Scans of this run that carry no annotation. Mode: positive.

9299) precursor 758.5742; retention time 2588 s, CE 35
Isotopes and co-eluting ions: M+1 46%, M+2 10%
478.485 | 24
496.142 | 74
502.365 | 100
520.238 | 7
573.457 | 54
575.606 | 14
584.069 | 8

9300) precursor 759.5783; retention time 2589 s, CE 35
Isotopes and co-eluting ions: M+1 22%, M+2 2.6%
443.234 | 21
457.164 | 4
478.476 | 40
479.819 | 6
496.286 | 77
497.366 | 22
502.382 | 100
503.496 | 36
568.338 | 14
575.590 | 22
681.450 | 3

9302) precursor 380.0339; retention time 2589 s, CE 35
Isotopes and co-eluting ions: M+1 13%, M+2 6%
311.963 | 100

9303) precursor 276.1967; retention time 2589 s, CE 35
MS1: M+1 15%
166.981 | 5
168.057 | 4
189.199 | 7
196.212 | 2
206.226 | 2
210.105 | 7
220.007 | 3
232.094 | 9
233.792 | 8
248.221 | 100
255.181 | 9
263.894 | 8
267.171 | 4

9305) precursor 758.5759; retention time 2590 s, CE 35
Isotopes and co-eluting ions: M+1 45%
453.196 | 4
478.441 | 35
496.430 | 55
498.549 | 8
502.426 | 100
524.282 | 6
575.662 | 15
618.604 | 16

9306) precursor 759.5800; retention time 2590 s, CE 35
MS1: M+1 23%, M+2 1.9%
243.297 | 11
266.257 | 8
478.883 | 61
495.522 | 6
496.390 | 78
497.390 | 100
502.353 | 87
503.578 | 81
515.497 | 4
569.620 | 6
617.436 | 12
618.450 | 10
723.014 | 6

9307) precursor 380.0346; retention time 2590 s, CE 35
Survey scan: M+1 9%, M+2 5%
311.934 | 100

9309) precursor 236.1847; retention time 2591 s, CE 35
86.117 | 100
87.154 | 65
190.264 | 3

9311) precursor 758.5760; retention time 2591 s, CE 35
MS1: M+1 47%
478.349 | 63
502.368 | 100
573.170 | 14
573.939 | 8
740.197 | 53

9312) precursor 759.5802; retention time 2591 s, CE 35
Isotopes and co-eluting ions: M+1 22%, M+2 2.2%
340.844 | 5
377.379 | 14
395.193 | 9
429.063 | 13
478.408 | 67
479.241 | 11
496.324 | 88
497.258 | 49
502.243 | 97
503.289 | 100
520.691 | 59
521.479 | 32
535.324 | 7
557.113 | 15
576.550 | 31
579.484 | 23
597.709 | 16
609.690 | 6
622.066 | 27
685.591 | 18
687.357 | 5
735.309 | 12

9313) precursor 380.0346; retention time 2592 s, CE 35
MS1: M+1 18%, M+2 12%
311.945 | 100

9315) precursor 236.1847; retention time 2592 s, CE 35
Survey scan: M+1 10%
86.080 | 100
190.176 | 4

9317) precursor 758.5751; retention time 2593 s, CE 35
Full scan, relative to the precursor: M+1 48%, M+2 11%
279.207 | 6
496.438 | 94
502.352 | 100
503.521 | 22
519.414 | 5
520.026 | 11
533.281 | 5
573.717 | 13
575.545 | 42
596.298 | 15
642.053 | 8
716.616 | 5
722.702 | 5

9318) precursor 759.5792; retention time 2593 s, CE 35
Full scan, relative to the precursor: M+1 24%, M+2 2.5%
471.468 | 20
478.478 | 33
479.404 | 57
496.306 | 36
497.548 | 72
498.441 | 23
501.130 | 6
502.235 | 100
503.542 | 98
520.251 | 27
521.443 | 11
523.497 | 10
575.817 | 57
576.560 | 39
597.399 | 50
601.636 | 34
611.729 | 13
724.011 | 40

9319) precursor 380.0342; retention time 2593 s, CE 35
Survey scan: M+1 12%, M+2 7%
311.953 | 100

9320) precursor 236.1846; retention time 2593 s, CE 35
87.097 | 100
190.034 | 4

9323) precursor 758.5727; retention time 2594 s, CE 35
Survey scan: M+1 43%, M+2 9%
466.201 | 4
478.099 | 7
496.380 | 58
500.369 | 11
502.325 | 100
516.209 | 6
614.351 | 4
616.640 | 3
723.035 | 9
742.318 | 12

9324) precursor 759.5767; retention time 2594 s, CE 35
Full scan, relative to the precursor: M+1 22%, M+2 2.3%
419.423 | 14
443.301 | 12
446.231 | 27
466.102 | 19
478.430 | 100
479.321 | 46
493.600 | 32
496.662 | 94
497.367 | 12
502.336 | 28
503.226 | 21
514.850 | 21
520.461 | 11
560.885 | 8
570.855 | 41
579.547 | 20
585.550 | 21
597.327 | 54
661.486 | 21
685.565 | 34
723.066 | 11
741.218 | 17

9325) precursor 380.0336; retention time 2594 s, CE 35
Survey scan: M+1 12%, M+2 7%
311.964 | 100

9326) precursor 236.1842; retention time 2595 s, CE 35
86.095 | 100
87.087 | 53
190.198 | 2

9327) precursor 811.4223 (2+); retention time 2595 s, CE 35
421.406 | 3
666.182 | 11
667.099 | 5
680.238 | 57
680.923 | 15
722.872 | 13
728.510 | 4
736.744 | 100
737.501 | 31
788.495 | 21
793.134 | 3
793.849 | 7
802.474 | 4
995.528 | 4
1065.336 | 5
1066.411 | 8
1164.499 | 6
1165.443 | 20
1166.621 | 5
1221.886 | 3
1222.605 | 6
1223.656 | 5

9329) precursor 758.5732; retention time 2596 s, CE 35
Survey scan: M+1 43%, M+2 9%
419.343 | 10
478.457 | 34
496.296 | 92
502.469 | 100
576.764 | 10
586.856 | 3
596.857 | 10

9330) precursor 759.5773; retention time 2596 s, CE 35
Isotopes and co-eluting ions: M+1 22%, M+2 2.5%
443.261 | 7
471.472 | 16
478.300 | 93
479.339 | 39
496.373 | 89
497.231 | 26
502.404 | 100
503.321 | 70
517.455 | 7
520.284 | 23
521.203 | 20
573.206 | 7
597.558 | 24
638.312 | 9
639.605 | 3
651.570 | 5
741.614 | 8

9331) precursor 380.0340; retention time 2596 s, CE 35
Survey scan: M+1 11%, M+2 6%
311.902 | 100

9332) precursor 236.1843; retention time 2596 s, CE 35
86.091 | 100
87.110 | 55

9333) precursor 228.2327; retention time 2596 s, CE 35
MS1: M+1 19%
74.105 | 12
102.135 | 100
129.061 | 5
139.148 | 4
142.887 | 3
175.191 | 9
193.222 | 13
210.208 | 8
211.217 | 6

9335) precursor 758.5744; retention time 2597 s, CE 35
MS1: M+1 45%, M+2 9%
478.340 | 53
496.426 | 46
502.031 | 100
502.684 | 12
644.601 | 5

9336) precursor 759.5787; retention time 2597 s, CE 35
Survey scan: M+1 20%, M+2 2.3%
292.971 | 10
444.462 | 10
478.352 | 33
481.155 | 5
491.412 | 2
496.448 | 29
497.134 | 25
502.234 | 54
503.399 | 100
517.367 | 2
521.654 | 6
575.539 | 17
576.462 | 4
597.323 | 8
610.623 | 4
618.592 | 7
685.512 | 24
705.415 | 5
711.439 | 11
740.954 | 4

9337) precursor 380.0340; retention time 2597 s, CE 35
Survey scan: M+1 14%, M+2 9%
311.924 | 100

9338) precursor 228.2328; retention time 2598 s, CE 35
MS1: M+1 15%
88.114 | 7
102.096 | 5
158.176 | 100

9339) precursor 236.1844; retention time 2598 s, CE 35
86.100 | 100
87.114 | 58

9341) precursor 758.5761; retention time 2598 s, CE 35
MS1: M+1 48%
419.174 | 15
478.422 | 42
479.555 | 12
496.306 | 70
502.270 | 100
520.120 | 14
564.403 | 26
573.446 | 22
575.116 | 17
612.389 | 14
616.493 | 9
617.412 | 5
740.453 | 11

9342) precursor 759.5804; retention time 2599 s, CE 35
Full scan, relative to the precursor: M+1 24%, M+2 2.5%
446.172 | 11
478.348 | 49
479.298 | 100
496.055 | 16
497.419 | 97
501.306 | 21
502.486 | 65
503.330 | 74
527.163 | 16
535.541 | 5
563.380 | 11
574.499 | 12
576.552 | 11
579.378 | 20
587.004 | 33
597.511 | 71
621.456 | 15
657.746 | 7
687.571 | 26
700.702 | 12
723.575 | 7
742.930 | 23

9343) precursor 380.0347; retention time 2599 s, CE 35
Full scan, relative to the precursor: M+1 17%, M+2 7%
311.937 | 100

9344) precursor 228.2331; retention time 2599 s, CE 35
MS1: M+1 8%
88.064 | 7
102.119 | 4
158.167 | 100
186.236 | 3

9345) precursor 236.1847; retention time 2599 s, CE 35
86.097 | 100
87.176 | 54

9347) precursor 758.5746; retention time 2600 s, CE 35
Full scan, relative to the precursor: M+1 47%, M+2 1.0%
421.921 | 12
443.206 | 7
478.387 | 100
496.373 | 57
502.593 | 58
617.667 | 36
715.401 | 14

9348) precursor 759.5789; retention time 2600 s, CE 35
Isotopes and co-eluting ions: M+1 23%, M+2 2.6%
422.390 | 23
449.107 | 6
478.460 | 41
479.323 | 46
496.431 | 81
497.259 | 65
502.359 | 74
503.360 | 100
520.759 | 9
576.613 | 30
597.414 | 19
617.495 | 9
741.237 | 32

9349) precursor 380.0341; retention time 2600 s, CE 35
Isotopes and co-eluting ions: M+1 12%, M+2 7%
311.962 | 100

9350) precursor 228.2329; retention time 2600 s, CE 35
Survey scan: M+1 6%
88.151 | 7
102.173 | 6
144.166 | 4
158.142 | 100
172.226 | 4
186.239 | 4

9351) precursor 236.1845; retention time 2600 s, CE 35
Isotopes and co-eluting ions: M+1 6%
81.016 | 14
162.169 | 100
163.167 | 11
166.193 | 89
180.158 | 15
189.074 | 16
195.053 | 7
208.046 | 9
218.159 | 84
218.918 | 8
221.204 | 6

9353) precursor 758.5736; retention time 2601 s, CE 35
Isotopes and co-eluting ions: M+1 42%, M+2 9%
337.224 | 26
478.416 | 30
496.392 | 48
502.212 | 100
505.664 | 7
574.740 | 5
575.455 | 6
739.365 | 19

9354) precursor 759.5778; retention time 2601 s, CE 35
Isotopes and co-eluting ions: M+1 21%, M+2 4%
424.839 | 41
478.454 | 57
479.405 | 10
481.443 | 11
496.355 | 100
497.370 | 31
498.458 | 10
502.398 | 75
503.350 | 54
520.285 | 8
574.142 | 5
575.180 | 26
575.834 | 4
579.428 | 7
606.485 | 7
647.513 | 5
735.424 | 5
741.409 | 31

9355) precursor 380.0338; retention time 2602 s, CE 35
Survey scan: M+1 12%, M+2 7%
311.923 | 100

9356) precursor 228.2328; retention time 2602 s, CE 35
88.108 | 9
158.166 | 100
172.174 | 7
186.198 | 3

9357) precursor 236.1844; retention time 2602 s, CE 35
86.076 | 100
87.079 | 57

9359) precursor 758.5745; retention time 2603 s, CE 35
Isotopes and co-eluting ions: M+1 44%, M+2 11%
419.062 | 4
478.476 | 29
496.389 | 100
502.226 | 7

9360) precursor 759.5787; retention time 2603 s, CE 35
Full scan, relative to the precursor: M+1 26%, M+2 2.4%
478.514 | 84
479.361 | 15
483.412 | 7
496.420 | 100
497.542 | 32
502.593 | 60
503.563 | 40
520.339 | 6
574.304 | 20
575.863 | 4
597.411 | 3
618.524 | 6
735.198 | 3

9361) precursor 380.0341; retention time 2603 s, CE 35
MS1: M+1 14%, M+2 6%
311.958 | 100

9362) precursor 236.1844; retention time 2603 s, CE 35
87.092 | 100

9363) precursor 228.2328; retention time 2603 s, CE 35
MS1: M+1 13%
88.064 | 10
158.164 | 100
186.164 | 5

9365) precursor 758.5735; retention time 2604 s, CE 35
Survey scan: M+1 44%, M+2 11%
419.174 | 3
478.316 | 54
496.434 | 33
502.435 | 100
573.346 | 5
575.616 | 3
615.673 | 7

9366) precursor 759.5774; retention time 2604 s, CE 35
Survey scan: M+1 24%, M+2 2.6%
455.157 | 5
461.957 | 3
478.223 | 38
479.276 | 44
496.361 | 56
496.997 | 20
502.360 | 68
503.374 | 100
520.154 | 4
521.581 | 3
523.657 | 10
575.606 | 8
576.516 | 4
611.233 | 8
617.247 | 14

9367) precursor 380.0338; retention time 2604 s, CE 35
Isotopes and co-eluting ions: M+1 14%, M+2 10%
311.951 | 100

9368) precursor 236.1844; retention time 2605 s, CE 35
86.100 | 100
87.106 | 56

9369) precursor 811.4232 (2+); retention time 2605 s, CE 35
308.284 | 3
666.378 | 17
680.203 | 49
681.014 | 13
722.719 | 14
723.483 | 4
728.023 | 4
736.783 | 100
737.482 | 38
788.471 | 22
789.315 | 3
793.712 | 13
802.496 | 4
995.369 | 3
1065.501 | 4
1066.550 | 7
1164.502 | 8
1165.491 | 20
1166.460 | 6
1221.466 | 3
1222.490 | 9
1223.579 | 3

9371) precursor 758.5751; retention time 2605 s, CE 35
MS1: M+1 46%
258.271 | 27
341.292 | 6
478.431 | 100
496.344 | 82
502.507 | 58
520.176 | 11
573.534 | 29
575.682 | 17

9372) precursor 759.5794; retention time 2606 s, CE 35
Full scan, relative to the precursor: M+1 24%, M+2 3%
311.202 | 11
359.917 | 22
478.500 | 7
479.418 | 15
496.354 | 25
497.410 | 35
502.266 | 100
503.361 | 82
520.496 | 12
576.297 | 38
597.470 | 11
700.913 | 5

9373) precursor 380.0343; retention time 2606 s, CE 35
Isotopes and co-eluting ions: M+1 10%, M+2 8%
311.947 | 100

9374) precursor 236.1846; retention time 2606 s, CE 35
86.091 | 100
87.094 | 50

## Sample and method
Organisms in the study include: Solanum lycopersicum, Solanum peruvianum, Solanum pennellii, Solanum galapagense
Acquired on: LTQ-FT (Thermo Fisher Scientific)
Run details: tissue: fruit; organism: Solanum habrochaites; cultivar: LA1777
Data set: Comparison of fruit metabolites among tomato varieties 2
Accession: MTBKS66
